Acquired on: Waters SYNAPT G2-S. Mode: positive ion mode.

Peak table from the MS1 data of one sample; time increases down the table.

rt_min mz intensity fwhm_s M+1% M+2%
13.94 177.966 4.4e2 20 - -
13.94 174.937 4.0e2 11 - -
13.94 186.956 3.8e2 39 - -
13.94 234.939 3.4e2 20 - -
13.94 261.910 2.7e2 51 - -
13.94 180.919 2.6e2 50 - -
13.94 156.993 1.6e2 28 - -
13.94 233.877 1.6e2 28 - -
13.94 233.917 1.4e2 28 - -
14.01 150.914 6.3e2 44 - -
14.01 169.934 4.4e2 28 - -
14.01 210.940 3.4e2 36 - -
14.01 201.865 3.0e2 28 - -
14.01 185.928 2.9e2 68 - -
14.01 135.945 2.7e2 24 - -
14.01 178.909 2.7e2 28 - -
14.01 329.843 2.2e2 44 - -
14.01 402.811 2.0e2 28 - -
14.01 326.862 1.6e2 32 - -
14.07 367.826 5.2e2 48 - -
14.07 220.927 3.6e2 32 - -
14.07 128.971 2.9e2 31 - -
14.07 312.843 2.0e2 44 - -
14.13 255.881 6.3e2 28 - -
14.13 191.931 4.5e2 20 - -
14.13 166.933 3.6e2 52 - -
14.13 227.950 3.0e2 39 - -
14.13 145.105 3.0e2 47 - -
14.13 270.892 2.9e2 20 - -
14.13 310.934 2.4e2 28 - -
14.13 189.935 2.3e2 44 - -
14.13 210.929 2.1e2 48 - -
14.20 211.930 4.4e2 31 - -
14.20 266.913 4.2e2 36 - -
14.20 171.152 3.7e2 31 - -
14.20 192.930 3.6e2 59 - -
14.20 238.936 3.2e2 40 - -
14.20 193.947 2.2e2 48 - -
14.20 385.832 2.1e2 52 - -
14.20 156.966 2.0e2 42 - -
14.20 323.831 1.3e2 32 - -
14.26 327.908 2.6e2 24 - -
14.26 358.842 1.9e2 28 - -
14.26 179.990 1.7e2 47 - -
14.34 177.951 2.9e2 24 - -
14.40 169.933 3.7e2 47 - -
14.40 246.891 2.6e2 31 - -
14.40 386.835 2.2e2 40 - -
14.40 136.923 2.1e2 47 - -
14.40 182.078 1.4e2 23 - -
14.40 142.958 1.0e2 36 - -
14.47 303.075 3.0e2 31 - -
14.47 269.874 1.7e2 42 - -
14.47 127.038 1.1e2 19 - -
14.53 271.906 2.2e2 39 - -
14.53 385.847 2.1e2 39 - -
14.59 248.960 2.1e2 19 - -
14.59 251.897 1.4e2 28 - -
14.59 235.875 1.2e2 23 - -
14.66 274.889 1.9e2 24 - -
